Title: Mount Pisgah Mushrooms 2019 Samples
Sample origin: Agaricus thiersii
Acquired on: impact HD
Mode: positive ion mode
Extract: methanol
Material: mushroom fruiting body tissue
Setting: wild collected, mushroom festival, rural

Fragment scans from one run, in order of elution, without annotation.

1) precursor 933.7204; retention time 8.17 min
m=335.211 i=8 / m=637.483 i=3 / m=638.488 i=3 / m=653.475 i=9 / m=804.560 i=3 / m=930.239 i=6 / m=930.684 i=3 / m=931.229 i=9 / m=931.701 i=21 / m=933.722 i=100

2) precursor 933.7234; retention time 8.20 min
m=335.214 i=8 / m=637.473 i=4 / m=653.480 i=8 / m=654.485 i=5 / m=692.621 i=4 / m=930.233 i=4 / m=930.700 i=4 / m=931.226 i=6 / m=931.702 i=21 / m=933.721 i=100

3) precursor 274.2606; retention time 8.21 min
m=70.031 i=4 / m=88.045 i=16 / m=102.063 i=3 / m=105.042 i=4 / m=106.059 i=15 / m=191.067 i=3 / m=230.231 i=6 / m=254.231 i=6 / m=256.248 i=20 / m=274.260 i=100

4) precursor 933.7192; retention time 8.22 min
m=335.211 i=6 / m=639.501 i=3 / m=653.475 i=6 / m=654.477 i=3 / m=717.450 i=3 / m=739.437 i=3 / m=745.469 i=3 / m=804.557 i=3 / m=931.703 i=23 / m=933.720 i=100

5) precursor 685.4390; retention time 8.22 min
m=571.473 i=6 / m=575.504 i=17 / m=616.525 i=10 / m=617.535 i=7 / m=622.029 i=12 / m=682.434 i=5 / m=683.344 i=5 / m=683.547 i=6 / m=683.624 i=15 / m=685.439 i=100

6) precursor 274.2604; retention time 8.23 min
m=70.030 i=3 / m=88.046 i=9 / m=100.047 i=2 / m=102.061 i=4 / m=106.057 i=10 / m=254.234 i=4 / m=256.248 i=18 / m=257.251 i=4 / m=272.224 i=2 / m=274.260 i=100

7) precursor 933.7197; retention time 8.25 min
m=317.199 i=3 / m=333.197 i=3 / m=335.210 i=12 / m=653.478 i=9 / m=654.477 i=4 / m=804.554 i=7 / m=930.238 i=4 / m=930.695 i=5 / m=931.700 i=22 / m=933.725 i=100

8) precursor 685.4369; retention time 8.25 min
m=122.070 i=7 / m=123.013 i=6 / m=282.267 i=5 / m=575.498 i=14 / m=584.478 i=8 / m=622.022 i=10 / m=627.568 i=6 / m=683.552 i=4 / m=683.626 i=8 / m=685.436 i=100

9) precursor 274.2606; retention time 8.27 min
m=88.047 i=4 / m=91.024 i=5 / m=106.056 i=11 / m=205.052 i=3 / m=230.123 i=3 / m=230.234 i=3 / m=254.231 i=5 / m=256.249 i=19 / m=257.252 i=4 / m=274.261 i=100

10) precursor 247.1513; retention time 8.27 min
m=124.062 i=100 / m=125.064 i=7 / m=135.946 i=10 / m=138.956 i=6 / m=148.063 i=18 / m=165.093 i=7 / m=189.094 i=5

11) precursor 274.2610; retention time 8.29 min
m=70.032 i=4 / m=88.045 i=15 / m=102.061 i=6 / m=106.056 i=8 / m=212.220 i=4 / m=230.232 i=4 / m=254.232 i=7 / m=256.250 i=21 / m=257.250 i=4 / m=274.261 i=100

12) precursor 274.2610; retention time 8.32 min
m=70.030 i=3 / m=88.045 i=11 / m=102.063 i=7 / m=106.058 i=8 / m=193.083 i=3 / m=205.049 i=4 / m=230.233 i=8 / m=254.235 i=6 / m=256.248 i=12 / m=274.262 i=100

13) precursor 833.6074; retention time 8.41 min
m=140.043 i=2 / m=189.153 i=2 / m=575.499 i=2 / m=662.602 i=2 / m=717.443 i=3 / m=739.421 i=4 / m=830.691 i=4 / m=830.773 i=2 / m=831.594 i=25 / m=833.609 i=100

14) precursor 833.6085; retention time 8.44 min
m=132.077 i=3 / m=173.052 i=2 / m=184.054 i=2 / m=575.494 i=3 / m=717.458 i=2 / m=740.433 i=3 / m=830.480 i=2 / m=831.591 i=28 / m=831.702 i=2 / m=833.607 i=100

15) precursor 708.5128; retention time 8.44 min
m=439.197 i=14 / m=495.262 i=69 / m=496.265 i=12 / m=551.325 i=93 / m=552.328 i=35 / m=607.391 i=100 / m=608.392 i=49 / m=609.398 i=12 / m=663.454 i=83 / m=664.457 i=41

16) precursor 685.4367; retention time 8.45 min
m=683.622 i=1 / m=685.437 i=100

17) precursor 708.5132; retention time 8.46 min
m=439.196 i=12 / m=495.264 i=76 / m=496.265 i=27 / m=551.326 i=100 / m=552.330 i=42 / m=607.391 i=77 / m=608.393 i=42 / m=609.395 i=11 / m=663.454 i=73 / m=664.456 i=33

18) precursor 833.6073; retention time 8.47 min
m=132.079 i=3 / m=173.058 i=3 / m=441.211 i=2 / m=575.503 i=3 / m=717.445 i=4 / m=739.433 i=6 / m=740.433 i=2 / m=831.592 i=19 / m=831.689 i=2 / m=833.608 i=100

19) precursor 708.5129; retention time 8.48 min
m=439.199 i=19 / m=495.262 i=91 / m=496.266 i=26 / m=551.327 i=100 / m=552.331 i=37 / m=607.391 i=97 / m=608.396 i=46 / m=663.454 i=81 / m=664.458 i=39 / m=665.461 i=11

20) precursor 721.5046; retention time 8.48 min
m=495.265 i=13 / m=551.327 i=15 / m=599.503 i=12 / m=607.391 i=16 / m=621.482 i=18 / m=663.453 i=14 / m=685.437 i=100 / m=686.439 i=10 / m=718.448 i=16 / m=719.459 i=12

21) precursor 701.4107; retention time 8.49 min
m=83.053 i=4 / m=176.043 i=8 / m=311.133 i=4 / m=341.196 i=4 / m=423.173 i=4 / m=589.510 i=4 / m=698.477 i=5 / m=699.573 i=12 / m=699.649 i=7 / m=701.412 i=100

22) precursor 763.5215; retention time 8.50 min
m=86.028 i=8 / m=101.042 i=100 / m=102.098 i=8 / m=104.079 i=29 / m=184.052 i=12 / m=575.501 i=25 / m=576.502 i=8 / m=603.534 i=11 / m=604.536 i=8 / m=760.489 i=12

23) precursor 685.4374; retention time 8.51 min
m=685.437 i=100

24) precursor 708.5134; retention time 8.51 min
m=439.198 i=15 / m=495.262 i=79 / m=496.267 i=25 / m=551.326 i=100 / m=552.330 i=39 / m=607.390 i=96 / m=608.394 i=47 / m=663.454 i=78 / m=664.459 i=41 / m=665.462 i=10

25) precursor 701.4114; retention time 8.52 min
m=133.997 i=2 / m=176.046 i=7 / m=184.959 i=3 / m=237.092 i=2 / m=461.202 i=6 / m=698.347 i=2 / m=698.606 i=4 / m=699.583 i=3 / m=699.637 i=5 / m=701.412 i=100

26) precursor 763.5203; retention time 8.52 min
m=101.042 i=100 / m=102.043 i=10 / m=102.100 i=5 / m=103.057 i=8 / m=104.041 i=10 / m=104.079 i=30 / m=163.985 i=8 / m=575.505 i=14 / m=607.393 i=5 / m=760.487 i=8

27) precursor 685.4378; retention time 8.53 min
m=685.437 i=100

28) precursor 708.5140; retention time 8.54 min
m=439.197 i=14 / m=495.263 i=75 / m=496.267 i=26 / m=551.327 i=100 / m=552.329 i=40 / m=607.390 i=99 / m=608.395 i=44 / m=663.455 i=80 / m=664.460 i=35 / m=665.463 i=10

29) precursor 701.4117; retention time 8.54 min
m=176.045 i=3 / m=217.025 i=2 / m=437.193 i=2 / m=600.508 i=4 / m=632.536 i=2 / m=698.605 i=2 / m=699.418 i=3 / m=699.571 i=3 / m=699.616 i=5 / m=701.411 i=100

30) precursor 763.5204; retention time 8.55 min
m=101.042 i=100 / m=102.099 i=6 / m=103.057 i=9 / m=104.042 i=10 / m=104.078 i=20 / m=184.052 i=7 / m=575.502 i=17 / m=576.506 i=8 / m=603.532 i=7 / m=760.506 i=8

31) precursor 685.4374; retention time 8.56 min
m=685.437 i=100

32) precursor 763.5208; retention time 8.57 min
m=101.042 i=100 / m=104.079 i=20 / m=163.986 i=25 / m=184.052 i=17 / m=575.502 i=30 / m=576.502 i=15 / m=603.537 i=22 / m=760.493 i=25 / m=761.503 i=18 / m=763.511 i=16

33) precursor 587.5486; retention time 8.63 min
m=176.047 i=2 / m=179.049 i=1 / m=190.025 i=1 / m=225.090 i=1 / m=251.110 i=1 / m=295.140 i=2 / m=584.286 i=1 / m=585.380 i=2 / m=585.539 i=2 / m=587.548 i=100

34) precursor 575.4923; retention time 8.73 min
m=162.028 i=14 / m=176.045 i=10 / m=184.956 i=5 / m=195.080 i=6 / m=197.058 i=6 / m=267.112 i=5 / m=573.334 i=7 / m=573.410 i=8 / m=573.490 i=10 / m=575.490 i=100

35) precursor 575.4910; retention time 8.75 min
m=109.074 i=5 / m=133.994 i=9 / m=176.047 i=12 / m=181.062 i=8 / m=198.059 i=6 / m=237.095 i=9 / m=515.369 i=6 / m=572.457 i=6 / m=573.495 i=15 / m=575.493 i=100

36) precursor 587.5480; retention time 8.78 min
m=123.016 i=3 / m=162.027 i=3 / m=176.045 i=2 / m=191.008 i=2 / m=242.924 i=2 / m=283.270 i=3 / m=341.196 i=2 / m=585.307 i=2 / m=585.534 i=4 / m=587.549 i=100

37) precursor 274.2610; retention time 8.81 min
m=85.071 i=3 / m=88.045 i=9 / m=106.059 i=8 / m=205.048 i=6 / m=230.122 i=3 / m=230.232 i=7 / m=254.240 i=3 / m=256.246 i=20 / m=257.253 i=4 / m=274.261 i=100

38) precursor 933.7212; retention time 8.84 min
m=333.191 i=3 / m=335.208 i=13 / m=336.215 i=2 / m=651.466 i=2 / m=653.477 i=9 / m=654.482 i=4 / m=706.635 i=4 / m=804.561 i=2 / m=931.713 i=15 / m=933.722 i=100

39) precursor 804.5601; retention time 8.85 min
m=146.957 i=79 / m=465.235 i=15 / m=599.501 i=35 / m=621.484 i=78 / m=622.493 i=37 / m=745.479 i=67 / m=746.489 i=22 / m=763.432 i=17 / m=801.640 i=15 / m=804.559 i=100

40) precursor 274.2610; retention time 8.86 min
m=70.032 i=8 / m=88.047 i=6 / m=106.059 i=9 / m=191.067 i=5 / m=205.050 i=11 / m=230.230 i=4 / m=254.232 i=5 / m=256.250 i=14 / m=257.251 i=4 / m=274.261 i=100

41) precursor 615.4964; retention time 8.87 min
m=253.092 i=3 / m=255.101 i=3 / m=269.122 i=4 / m=341.198 i=3 / m=437.216 i=3 / m=558.493 i=3 / m=613.315 i=5 / m=613.364 i=6 / m=613.551 i=11 / m=615.496 i=100

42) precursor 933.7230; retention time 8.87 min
m=153.030 i=2 / m=333.192 i=3 / m=335.209 i=15 / m=336.216 i=3 / m=653.477 i=12 / m=654.481 i=3 / m=706.640 i=5 / m=913.689 i=3 / m=931.706 i=21 / m=933.723 i=100

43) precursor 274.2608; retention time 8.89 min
m=88.045 i=13 / m=105.044 i=3 / m=106.058 i=10 / m=107.063 i=3 / m=155.064 i=3 / m=230.120 i=3 / m=230.234 i=4 / m=254.233 i=6 / m=256.248 i=16 / m=274.261 i=100

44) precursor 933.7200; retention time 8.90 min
m=335.210 i=7 / m=621.484 i=2 / m=653.474 i=8 / m=654.486 i=3 / m=706.639 i=4 / m=707.628 i=2 / m=739.432 i=2 / m=930.680 i=2 / m=931.708 i=17 / m=933.722 i=100

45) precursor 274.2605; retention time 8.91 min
m=86.031 i=4 / m=88.045 i=15 / m=105.042 i=5 / m=106.057 i=5 / m=176.044 i=3 / m=205.046 i=3 / m=230.120 i=4 / m=254.235 i=7 / m=256.250 i=22 / m=274.260 i=100

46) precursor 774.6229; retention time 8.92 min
m=706.634 i=100 / m=707.638 i=43 / m=708.641 i=13 / m=709.646 i=3 / m=728.614 i=3 / m=739.424 i=3

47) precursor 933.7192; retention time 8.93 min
m=333.191 i=2 / m=335.211 i=9 / m=336.215 i=2 / m=653.473 i=5 / m=654.474 i=2 / m=655.484 i=2 / m=706.632 i=5 / m=707.631 i=3 / m=931.709 i=10 / m=933.721 i=100

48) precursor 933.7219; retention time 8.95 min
m=93.042 i=1 / m=335.207 i=10 / m=336.214 i=2 / m=651.454 i=1 / m=653.474 i=10 / m=654.482 i=3 / m=706.634 i=3 / m=707.645 i=2 / m=931.703 i=8 / m=933.720 i=100

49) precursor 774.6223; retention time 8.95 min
m=706.635 i=100 / m=707.637 i=44 / m=708.641 i=11 / m=709.630 i=3 / m=728.609 i=4 / m=729.619 i=3 / m=739.425 i=3

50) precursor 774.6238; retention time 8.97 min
m=706.633 i=100 / m=707.636 i=49 / m=708.640 i=12 / m=709.642 i=3 / m=728.613 i=4 / m=729.626 i=2 / m=739.435 i=4

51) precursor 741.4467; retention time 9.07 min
m=124.911 i=5 / m=142.924 i=7 / m=163.987 i=4 / m=461.200 i=40 / m=462.203 i=10 / m=597.484 i=4 / m=599.504 i=4 / m=603.534 i=7 / m=738.507 i=4 / m=741.446 i=100

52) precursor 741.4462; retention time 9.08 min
m=124.910 i=5 / m=142.924 i=7 / m=163.985 i=5 / m=461.199 i=32 / m=462.203 i=10 / m=599.508 i=3 / m=600.508 i=3 / m=603.535 i=6 / m=738.513 i=4 / m=741.447 i=100

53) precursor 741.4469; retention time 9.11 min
m=124.912 i=8 / m=142.924 i=6 / m=163.986 i=5 / m=461.201 i=43 / m=462.203 i=10 / m=597.486 i=4 / m=599.505 i=5 / m=601.515 i=3 / m=603.533 i=7 / m=741.447 i=100

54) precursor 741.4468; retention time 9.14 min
m=124.911 i=6 / m=142.924 i=4 / m=163.986 i=4 / m=461.200 i=42 / m=462.201 i=11 / m=599.502 i=5 / m=600.505 i=3 / m=603.534 i=7 / m=738.506 i=3 / m=741.446 i=100

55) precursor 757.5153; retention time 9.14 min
m=95.056 i=5 / m=154.987 i=5 / m=184.053 i=42 / m=245.211 i=6 / m=263.223 i=15 / m=337.264 i=10 / m=575.501 i=17 / m=599.503 i=100 / m=600.505 i=44 / m=601.511 i=8

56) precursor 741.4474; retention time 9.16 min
m=124.912 i=6 / m=142.925 i=4 / m=163.986 i=4 / m=184.052 i=4 / m=461.199 i=37 / m=462.204 i=9 / m=597.486 i=3 / m=599.501 i=7 / m=603.533 i=9 / m=741.447 i=100

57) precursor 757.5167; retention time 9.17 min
m=95.056 i=5 / m=154.987 i=5 / m=184.053 i=47 / m=263.224 i=18 / m=337.263 i=10 / m=575.503 i=33 / m=576.503 i=10 / m=599.502 i=100 / m=600.507 i=43 / m=601.510 i=11

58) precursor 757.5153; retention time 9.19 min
m=123.090 i=5 / m=154.988 i=5 / m=184.053 i=57 / m=263.223 i=14 / m=337.264 i=11 / m=575.503 i=60 / m=576.507 i=14 / m=599.503 i=100 / m=600.508 i=40 / m=601.510 i=10

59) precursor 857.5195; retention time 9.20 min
m=283.005 i=100 / m=284.010 i=6 / m=575.502 i=14 / m=576.504 i=6 / m=597.486 i=5 / m=598.485 i=3 / m=857.519 i=25

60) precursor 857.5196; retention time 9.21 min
m=264.994 i=2 / m=283.006 i=100 / m=284.010 i=6 / m=285.015 i=2 / m=575.503 i=15 / m=576.505 i=6 / m=597.485 i=5 / m=598.490 i=2 / m=857.520 i=25

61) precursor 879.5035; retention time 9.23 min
m=283.008 i=5 / m=286.977 i=98 / m=287.980 i=7 / m=304.990 i=8 / m=461.199 i=5 / m=575.504 i=6 / m=741.446 i=4 / m=763.427 i=28 / m=764.432 i=12 / m=879.501 i=100

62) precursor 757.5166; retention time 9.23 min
m=95.056 i=6 / m=184.053 i=73 / m=263.222 i=10 / m=337.264 i=8 / m=350.260 i=6 / m=575.502 i=100 / m=576.506 i=27 / m=599.503 i=50 / m=600.505 i=20 / m=601.510 i=6

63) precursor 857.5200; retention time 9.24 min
m=283.006 i=100 / m=284.010 i=7 / m=285.013 i=2 / m=575.503 i=15 / m=576.505 i=7 / m=597.486 i=5 / m=598.486 i=2 / m=857.519 i=23

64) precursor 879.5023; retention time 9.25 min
m=283.006 i=5 / m=286.978 i=100 / m=287.981 i=7 / m=304.989 i=9 / m=461.201 i=5 / m=575.504 i=5 / m=763.430 i=38 / m=764.435 i=16 / m=765.441 i=6 / m=879.502 i=97

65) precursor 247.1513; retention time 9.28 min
m=83.029 i=2 / m=107.032 i=9 / m=124.061 i=100 / m=125.063 i=8 / m=148.063 i=23 / m=165.092 i=11 / m=189.092 i=2

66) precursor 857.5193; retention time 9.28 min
m=184.053 i=3 / m=226.935 i=3 / m=283.006 i=100 / m=284.009 i=4 / m=575.504 i=16 / m=576.506 i=7 / m=597.487 i=5 / m=857.520 i=20

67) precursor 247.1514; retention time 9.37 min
m=73.921 i=9 / m=107.033 i=10 / m=118.947 i=15 / m=124.061 i=100 / m=134.945 i=9 / m=135.946 i=18 / m=136.961 i=28 / m=138.957 i=13 / m=146.959 i=11 / m=148.063 i=35

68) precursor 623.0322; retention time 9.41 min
m=331.945 i=8 / m=393.965 i=12 / m=415.967 i=8 / m=455.983 i=16 / m=475.992 i=13 / m=477.986 i=35 / m=540.004 i=78 / m=541.006 i=10 / m=558.014 i=21 / m=623.033 i=100

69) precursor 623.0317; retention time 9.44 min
m=393.963 i=15 / m=413.971 i=9 / m=415.968 i=9 / m=455.982 i=13 / m=475.988 i=18 / m=477.984 i=29 / m=540.003 i=77 / m=541.009 i=10 / m=558.016 i=21 / m=623.031 i=100

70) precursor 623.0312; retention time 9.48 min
m=393.963 i=13 / m=413.969 i=12 / m=415.965 i=7 / m=455.983 i=11 / m=475.990 i=15 / m=477.985 i=29 / m=540.004 i=76 / m=541.005 i=9 / m=558.014 i=21 / m=623.032 i=100

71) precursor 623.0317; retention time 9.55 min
m=393.962 i=15 / m=413.970 i=14 / m=415.966 i=10 / m=455.985 i=12 / m=475.992 i=12 / m=477.986 i=28 / m=540.004 i=72 / m=541.007 i=11 / m=558.015 i=21 / m=623.031 i=100

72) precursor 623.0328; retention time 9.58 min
m=393.962 i=13 / m=413.971 i=8 / m=415.966 i=8 / m=455.984 i=12 / m=475.991 i=11 / m=477.985 i=26 / m=540.004 i=74 / m=541.005 i=9 / m=558.014 i=21 / m=623.032 i=100

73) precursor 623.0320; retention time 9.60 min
m=393.963 i=17 / m=413.970 i=10 / m=415.968 i=13 / m=455.983 i=15 / m=475.990 i=14 / m=477.985 i=28 / m=540.004 i=81 / m=541.007 i=8 / m=558.015 i=23 / m=623.032 i=100

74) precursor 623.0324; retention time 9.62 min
m=393.963 i=16 / m=413.969 i=10 / m=415.964 i=10 / m=455.982 i=15 / m=475.992 i=17 / m=477.984 i=27 / m=540.005 i=86 / m=541.008 i=9 / m=558.016 i=29 / m=623.032 i=100

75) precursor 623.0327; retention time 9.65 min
m=393.963 i=15 / m=413.970 i=12 / m=415.966 i=12 / m=455.982 i=15 / m=475.989 i=16 / m=477.985 i=30 / m=540.004 i=76 / m=541.008 i=10 / m=558.018 i=28 / m=623.032 i=100
